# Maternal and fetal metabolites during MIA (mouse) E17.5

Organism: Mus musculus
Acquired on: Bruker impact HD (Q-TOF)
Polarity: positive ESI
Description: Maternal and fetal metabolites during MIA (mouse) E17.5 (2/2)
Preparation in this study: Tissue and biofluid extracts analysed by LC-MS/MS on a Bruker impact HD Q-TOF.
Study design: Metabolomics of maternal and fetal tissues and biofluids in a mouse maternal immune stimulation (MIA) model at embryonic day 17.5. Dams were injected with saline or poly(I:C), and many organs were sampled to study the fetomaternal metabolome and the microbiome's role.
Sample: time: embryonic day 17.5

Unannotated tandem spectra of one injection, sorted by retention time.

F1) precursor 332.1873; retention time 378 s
81.0672 : 115
99.9836 : 83
164.0712 : 76
212.1053 : 69
230.1205 : 186
258.1164 : 122
259.0152 : 69
262.1143 : 76
291.9960 : 74
294.1480 : 80
303.1566 : 76
308.9775 : 80
312.2097 : 69
332.1856 : 1000

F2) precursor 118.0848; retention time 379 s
117.0676 : 73
117.9611 : 52
118.0535 : 119
118.0837 : 1000

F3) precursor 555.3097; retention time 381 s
85.0285 : 45
130.0460 : 73
133.0960 : 29
175.1141 : 30
184.0714 : 30
201.1648 : 30
379.2927 : 47
483.3204 : 27
519.2018 : 35
536.3495 : 41
537.2265 : 64
538.2155 : 34
553.2906 : 62
555.3088 : 1000

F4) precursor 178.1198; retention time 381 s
91.0508 : 78
98.9700 : 92
109.0987 : 81
119.0484 : 314
150.0491 : 95
154.0531 : 60
154.0710 : 99
165.0702 : 88
175.0699 : 124
178.1208 : 1000

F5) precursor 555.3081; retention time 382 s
130.0459 : 85
159.1172 : 73
161.1333 : 97
184.0745 : 80
211.1466 : 93
381.3184 : 221
413.2918 : 79
484.3273 : 136
502.3266 : 104
520.3091 : 87
538.3548 : 94
539.3596 : 96
553.2977 : 94
555.3093 : 1000

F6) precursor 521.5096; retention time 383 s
148.0006 : 884
171.1189 : 151
214.1705 : 168
256.1296 : 181
394.7589 : 194
433.4885 : 164
484.2475 : 164
486.2637 : 1000
487.2683 : 203
491.5916 : 172
498.5073 : 319
504.2756 : 547
505.2802 : 371
509.9889 : 159

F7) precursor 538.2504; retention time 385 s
130.0478 : 27
448.1772 : 31
502.2301 : 251
503.2326 : 51
504.2371 : 43
507.4997 : 25
517.7291 : 33
520.2380 : 236
521.2439 : 74
529.7458 : 21
533.2489 : 26
535.2306 : 124
536.2344 : 62
538.2497 : 1000

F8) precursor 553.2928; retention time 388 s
85.0250 : 148
86.0974 : 73
122.0278 : 70
130.0831 : 56
135.1200 : 54
144.0994 : 94
188.1053 : 57
201.1626 : 90
329.1676 : 61
331.1884 : 56
424.9930 : 61
475.3384 : 84
527.9849 : 61
553.2932 : 1000

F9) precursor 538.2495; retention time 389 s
130.0487 : 134
316.1110 : 156
386.4557 : 137
415.3195 : 160
498.4714 : 150
502.2210 : 225
510.0044 : 323
516.5151 : 150
520.2411 : 274
521.2507 : 156
522.3021 : 124
536.2033 : 215
536.3478 : 313
538.2545 : 1000

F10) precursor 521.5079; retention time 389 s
148.0005 : 1000
190.1655 : 213
251.1666 : 175
276.9687 : 185
304.0097 : 185
314.1416 : 204
484.2473 : 299
486.2644 : 725
498.4924 : 877
498.9901 : 194
504.2770 : 275
505.2724 : 365
507.4993 : 332
509.9968 : 223

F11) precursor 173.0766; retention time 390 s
88.0137 : 99
98.9684 : 102
116.1054 : 88
117.1090 : 95
125.9856 : 113
128.9826 : 162
131.9265 : 218
131.9515 : 102
133.9258 : 63
149.9240 : 70
150.0139 : 141
152.0680 : 127
160.0350 : 77
173.0766 : 1000

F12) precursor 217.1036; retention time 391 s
111.0789 : 52
116.9821 : 114
134.8870 : 85
138.9681 : 81
140.9946 : 96
151.0618 : 89
155.8873 : 118
155.9672 : 136
157.1009 : 114
169.9461 : 74
177.0805 : 81
177.1076 : 74
179.9770 : 70
217.1045 : 1000

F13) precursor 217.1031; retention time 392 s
90.9709 : 391
98.1369 : 281
111.9793 : 344
116.9902 : 344
125.1061 : 297
133.9263 : 1000
137.9213 : 281
140.0033 : 422
152.8899 : 422
161.0453 : 578
174.9481 : 219
177.1256 : 281
187.0308 : 438
195.0251 : 313

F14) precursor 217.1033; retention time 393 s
98.9720 : 135
112.9882 : 40
124.0904 : 129
131.9585 : 86
134.8811 : 52
134.9790 : 95
140.0004 : 166
150.9695 : 43
158.0186 : 80
177.0108 : 129
192.9552 : 77
193.9801 : 68
194.9922 : 80
217.1014 : 1000

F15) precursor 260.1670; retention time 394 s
98.9730 : 100
104.9969 : 104
116.0540 : 120
163.1460 : 108
164.0285 : 140
181.1543 : 128
194.9747 : 88
197.1317 : 112
200.0520 : 160
207.0818 : 232
214.1573 : 180
229.1163 : 128
258.1180 : 128
260.1648 : 1000

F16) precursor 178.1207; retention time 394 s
117.0746 : 99
119.0440 : 103
122.0818 : 55
140.9531 : 111
149.0134 : 134
149.0617 : 103
178.1186 : 1000

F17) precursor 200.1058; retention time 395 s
98.9741 : 139
108.0455 : 37
109.0496 : 46
125.0930 : 49
140.0031 : 42
149.0071 : 44
154.1268 : 51
155.0752 : 64
157.9782 : 75
159.9668 : 42
164.9317 : 49
177.0056 : 300
198.0884 : 44
200.1048 : 1000

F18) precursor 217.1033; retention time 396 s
83.0809 : 94
98.9765 : 137
133.9278 : 72
133.9651 : 173
138.9883 : 133
140.9918 : 72
158.0127 : 83
159.0056 : 133
167.0712 : 137
175.9645 : 183
185.0057 : 126
192.9773 : 108
215.1351 : 108
217.1029 : 1000

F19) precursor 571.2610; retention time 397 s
141.1281 : 47
167.0837 : 52
177.0851 : 47
286.1352 : 56
337.1581 : 47
452.0317 : 47
455.2904 : 46
456.2883 : 57
468.1448 : 49
518.2199 : 54
553.2620 : 173
554.2457 : 54
568.3489 : 63
571.2578 : 1000

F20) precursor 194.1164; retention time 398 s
74.9290 : 74
82.9416 : 81
100.9886 : 49
130.9963 : 63
135.0448 : 575
149.0166 : 77
154.9739 : 102
167.9923 : 70
172.9522 : 91
172.9760 : 123
180.9672 : 70
181.0968 : 119
192.0148 : 98
194.1178 : 1000

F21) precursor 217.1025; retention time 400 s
84.9578 : 119
87.0426 : 74
133.9255 : 106
133.9666 : 71
140.0007 : 65
173.9563 : 84
173.9773 : 61
174.9546 : 100
176.0128 : 84
177.0122 : 81
193.9704 : 65
201.0509 : 61
207.0253 : 61
217.1037 : 1000

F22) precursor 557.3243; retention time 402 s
131.0820 : 101
191.1803 : 95
211.9161 : 59
251.1704 : 77
255.2072 : 84
351.0854 : 56
399.0373 : 55
475.3391 : 69
505.3155 : 56
521.3025 : 66
523.8725 : 55
554.2947 : 71
555.2945 : 66
557.3257 : 1000

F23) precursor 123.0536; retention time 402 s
78.0329 : 42
113.9615 : 142
123.0525 : 1000

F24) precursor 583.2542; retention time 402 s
239.1109 : 29
253.1327 : 45
297.1209 : 271
298.1326 : 75
299.1336 : 48
451.2142 : 32
507.1997 : 32
541.0289 : 27
544.3087 : 27
566.3620 : 27
580.3151 : 43
581.2538 : 62
581.3351 : 58
583.2576 : 1000

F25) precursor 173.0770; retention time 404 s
111.9839 : 89
126.1364 : 98
131.9285 : 370
132.0004 : 183
132.8864 : 68
133.9301 : 123
142.9545 : 85
149.0001 : 77
149.9422 : 243
153.0151 : 85
153.9760 : 55
155.9691 : 55
159.9527 : 72
173.0783 : 1000

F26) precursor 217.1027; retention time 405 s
98.9726 : 65
133.9269 : 97
138.0500 : 78
140.0016 : 114
150.9628 : 71
155.9809 : 58
171.0588 : 81
173.0224 : 58
174.9532 : 52
177.9968 : 110
204.0356 : 58
210.9793 : 104
214.1230 : 104
217.1024 : 1000

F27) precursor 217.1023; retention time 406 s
83.0191 : 79
125.1316 : 79
133.9257 : 93
139.9965 : 100
157.0062 : 93
158.0603 : 121
172.9525 : 96
174.9521 : 96
175.9592 : 114
180.0321 : 96
180.9883 : 107
181.1968 : 96
192.9751 : 100
217.1034 : 1000

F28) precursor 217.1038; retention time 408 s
88.9512 : 61
135.0023 : 46
140.0040 : 86
159.0851 : 52
167.0225 : 48
173.9820 : 54
174.9542 : 105
176.9737 : 98
177.0111 : 63
192.9629 : 46
195.9568 : 61
204.0703 : 61
205.0921 : 59
217.1017 : 1000

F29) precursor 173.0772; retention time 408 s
84.9598 : 102
108.9554 : 102
124.9406 : 110
129.9688 : 98
131.9278 : 142
133.9262 : 94
149.0087 : 130
149.9496 : 154
150.0150 : 134
153.9605 : 118
155.9744 : 102
157.0667 : 118
163.0031 : 110
173.0766 : 1000

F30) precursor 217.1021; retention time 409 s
132.9282 : 54
133.9676 : 67
146.0726 : 49
158.9615 : 42
163.0057 : 71
163.1461 : 44
176.9968 : 130
187.1148 : 69
191.0193 : 59
192.0021 : 89
194.9572 : 67
199.0266 : 67
204.9837 : 67
217.1019 : 1000

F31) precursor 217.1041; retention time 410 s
129.9037 : 79
144.0645 : 130
145.1021 : 82
153.9333 : 79
170.9817 : 79
175.0883 : 103
179.0191 : 96
180.0199 : 110
181.1093 : 130
181.1320 : 79
192.0020 : 75
193.0362 : 96
215.1078 : 113
217.1022 : 1000

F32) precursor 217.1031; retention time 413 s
91.0550 : 59
91.9478 : 59
139.9983 : 105
142.9473 : 62
149.9564 : 54
158.0892 : 59
174.0863 : 70
175.9165 : 110
177.0068 : 62
186.0637 : 73
192.9862 : 43
194.9780 : 43
199.0234 : 59
217.1026 : 1000

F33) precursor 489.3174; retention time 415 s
175.0343 : 90
185.0716 : 99
199.1514 : 106
210.0426 : 109
239.2347 : 99
277.1841 : 147
315.9425 : 96
326.0874 : 106
341.0333 : 103
343.1088 : 106
347.1467 : 115
373.1015 : 90
381.1301 : 103
489.3212 : 1000

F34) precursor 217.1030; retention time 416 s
80.9492 : 56
84.9590 : 56
86.9795 : 38
110.9155 : 43
133.9194 : 25
152.9436 : 34
152.9732 : 40
153.9306 : 45
173.0571 : 81
175.0314 : 43
176.9512 : 47
178.9845 : 54
189.0995 : 38
217.1029 : 1000

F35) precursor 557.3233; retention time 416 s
130.0498 : 189
144.1019 : 55
155.0891 : 70
162.1190 : 58
164.0344 : 49
241.0983 : 49
255.2066 : 65
423.0175 : 53
428.3252 : 57
503.3094 : 59
521.3348 : 74
555.2813 : 76
555.3127 : 96
557.3218 : 1000

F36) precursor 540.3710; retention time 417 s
122.0258 : 116
159.1188 : 126
184.0718 : 126
273.2223 : 121
383.3276 : 397
384.3312 : 164
498.4930 : 292
498.9889 : 152
505.3509 : 129
507.4976 : 337
510.0012 : 271
522.3575 : 361
538.3450 : 176
540.3676 : 1000

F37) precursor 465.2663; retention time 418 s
127.0012 : 115
140.0676 : 108
146.0833 : 115
157.0849 : 118
187.1483 : 108
201.1557 : 125
223.0576 : 115
230.0428 : 210
260.0708 : 108
315.1277 : 174
427.2887 : 111
440.3575 : 131
448.2285 : 121
465.2684 : 1000

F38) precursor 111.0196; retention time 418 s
77.9967 : 205
83.9954 : 99
87.0034 : 1000
88.0036 : 240
90.9497 : 71
92.0050 : 78
97.0091 : 74
97.0292 : 113
98.0006 : 120
99.0110 : 216
100.0124 : 219
100.9380 : 106
108.0178 : 110

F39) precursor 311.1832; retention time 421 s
90.9743 : 143
153.0516 : 221
191.1073 : 272
209.1159 : 659
210.1177 : 175
223.1425 : 198
237.1177 : 359
239.9452 : 134
255.1148 : 387
292.1384 : 147
293.1737 : 452
309.1250 : 277
309.1683 : 152
311.1828 : 1000

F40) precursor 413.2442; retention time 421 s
81.0647 : 166
119.0831 : 206
121.0977 : 221
122.0260 : 162
149.1329 : 178
191.0461 : 281
209.0569 : 1000
264.0546 : 146
274.0290 : 158
297.0999 : 229
395.3016 : 340
396.3113 : 225
411.2880 : 348
413.2477 : 553

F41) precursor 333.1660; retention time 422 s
86.0920 : 110
128.9820 : 102
141.8990 : 127
158.0787 : 98
234.0783 : 98
243.1325 : 143
244.1387 : 135
270.1741 : 151
275.1887 : 102
291.2021 : 114
294.0987 : 94
310.6765 : 106
319.1046 : 127
333.1677 : 1000

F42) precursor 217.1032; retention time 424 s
134.0976 : 72
139.9957 : 80
142.9501 : 80
150.9682 : 152
157.9884 : 72
159.9964 : 68
166.0526 : 148
176.0188 : 92
176.9736 : 88
178.8852 : 96
192.9668 : 104
193.9969 : 88
194.9799 : 120
217.1026 : 1000

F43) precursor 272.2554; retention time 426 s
160.9727 : 79
167.0797 : 57
186.9873 : 69
221.0194 : 167
224.2403 : 160
232.0771 : 66
234.1242 : 82
235.1175 : 141
248.9496 : 91
252.1433 : 82
253.1382 : 107
254.2458 : 1000
255.2491 : 261
255.2903 : 107

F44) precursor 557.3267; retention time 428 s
122.0280 : 136
135.1171 : 66
144.1042 : 64
240.1185 : 58
263.1234 : 58
281.0227 : 60
335.2193 : 146
336.2305 : 76
355.1008 : 98
358.1494 : 76
398.1617 : 64
511.1357 : 58
520.3013 : 80
557.3295 : 1000

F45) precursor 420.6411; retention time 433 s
241.1335 : 119
287.1380 : 167
299.1376 : 1000
300.1408 : 126
301.0810 : 161
307.0734 : 155
325.0829 : 153
333.1141 : 111
337.0854 : 198
341.1524 : 138
343.0950 : 345
355.0945 : 242
400.1265 : 286
409.1334 : 304

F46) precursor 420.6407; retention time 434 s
225.1028 : 230
241.1286 : 227
265.0661 : 233
287.1328 : 432
299.1401 : 1000
301.0837 : 382
307.0770 : 297
325.0857 : 350
337.0851 : 334
343.0966 : 473
355.0960 : 331
361.1124 : 274
400.1236 : 442
409.1350 : 268

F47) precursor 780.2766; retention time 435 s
299.1372 : 1000
300.1405 : 108
309.1171 : 396
321.1204 : 76
337.0822 : 148
355.0901 : 131
475.1687 : 451
476.1693 : 129
485.1561 : 96
486.1582 : 66
497.1577 : 163
607.2563 : 202
623.2473 : 76
641.2320 : 148

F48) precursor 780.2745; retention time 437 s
277.1282 : 121
299.1377 : 1000
300.1396 : 119
309.1209 : 994
310.1238 : 145
321.1178 : 270
337.0822 : 134
475.1681 : 344
485.1567 : 175
497.1549 : 315
607.2542 : 255
623.1959 : 127
623.2267 : 168
641.2321 : 292

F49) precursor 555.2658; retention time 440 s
174.0248 : 24
199.1449 : 23
299.1407 : 33
308.1328 : 26
310.9567 : 23
439.2845 : 52
501.2237 : 28
502.2360 : 24
514.2744 : 25
519.2502 : 32
537.2573 : 34
538.2707 : 30
553.2900 : 42
555.2639 : 1000

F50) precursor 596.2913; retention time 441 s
174.1328 : 42
437.2862 : 42
519.2465 : 75
537.2575 : 128
555.1951 : 45
555.2645 : 1000
556.2719 : 332
557.0655 : 40
557.2587 : 120
573.2750 : 300
574.2762 : 89
575.2763 : 61

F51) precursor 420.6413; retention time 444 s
227.1136 : 201
241.1295 : 169
287.1426 : 214
299.1381 : 981
307.0791 : 247
325.0863 : 290
329.1474 : 268
337.0859 : 298
341.1573 : 161
343.0966 : 314
355.0930 : 241
361.1089 : 405
400.1322 : 201
409.1354 : 1000

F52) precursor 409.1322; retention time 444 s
86.0995 : 518
132.9834 : 483
135.0047 : 535
161.1314 : 707
212.0791 : 569
223.9838 : 638
225.0994 : 466
285.0634 : 518
299.1343 : 1000
341.1160 : 603
347.1093 : 569
351.2141 : 518
362.0523 : 518
383.1381 : 776

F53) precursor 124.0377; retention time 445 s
78.0318 : 14
80.0449 : 17
100.0334 : 7
113.9604 : 22
115.9626 : 13
124.0373 : 1000

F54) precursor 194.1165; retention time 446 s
83.0698 : 71
135.0430 : 263
141.9542 : 62
146.0703 : 75
149.9393 : 107
150.9638 : 130
153.9720 : 78
158.9890 : 101
167.0588 : 68
170.9447 : 55
171.0179 : 55
194.1139 : 1000

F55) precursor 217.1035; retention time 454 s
118.9184 : 54
125.0652 : 56
129.9770 : 58
133.9671 : 105
135.9266 : 105
152.9743 : 72
158.0707 : 89
176.0249 : 63
176.9767 : 47
181.0827 : 54
192.1002 : 86
194.0067 : 82
199.0255 : 61
217.1017 : 1000

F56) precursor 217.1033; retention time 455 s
132.9515 : 78
140.0017 : 81
153.9740 : 61
155.9964 : 75
166.1278 : 87
172.1125 : 72
176.9556 : 72
178.9353 : 87
184.8795 : 64
185.0821 : 72
192.9854 : 75
195.0394 : 64
199.0941 : 84
217.1012 : 1000

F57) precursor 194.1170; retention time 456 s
89.0576 : 154
123.0738 : 79
135.0412 : 517
144.9020 : 121
152.9432 : 117
172.9416 : 129
192.0879 : 137
194.1140 : 1000

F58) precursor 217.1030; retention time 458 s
98.9715 : 61
99.0769 : 113
100.9913 : 82
116.9874 : 68
131.0041 : 65
132.9487 : 58
134.0585 : 61
151.9427 : 55
151.9718 : 72
156.9531 : 89
175.1000 : 61
193.0008 : 85
213.0799 : 92
217.1012 : 1000

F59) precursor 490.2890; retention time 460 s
104.1062 : 189
105.1092 : 54
167.0627 : 45
184.0719 : 63
241.0012 : 54
267.0960 : 45
282.0295 : 53
285.2473 : 115
398.0044 : 53
431.2189 : 576
432.2162 : 174
487.2808 : 118
487.7844 : 94
490.2912 : 1000

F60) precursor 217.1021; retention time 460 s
74.9285 : 118
91.0533 : 103
98.9719 : 130
133.9284 : 153
135.0818 : 111
140.9959 : 122
151.9382 : 103
151.9790 : 137
161.0634 : 99
177.0111 : 111
183.0996 : 130
193.0994 : 134
194.0791 : 95
217.0997 : 1000
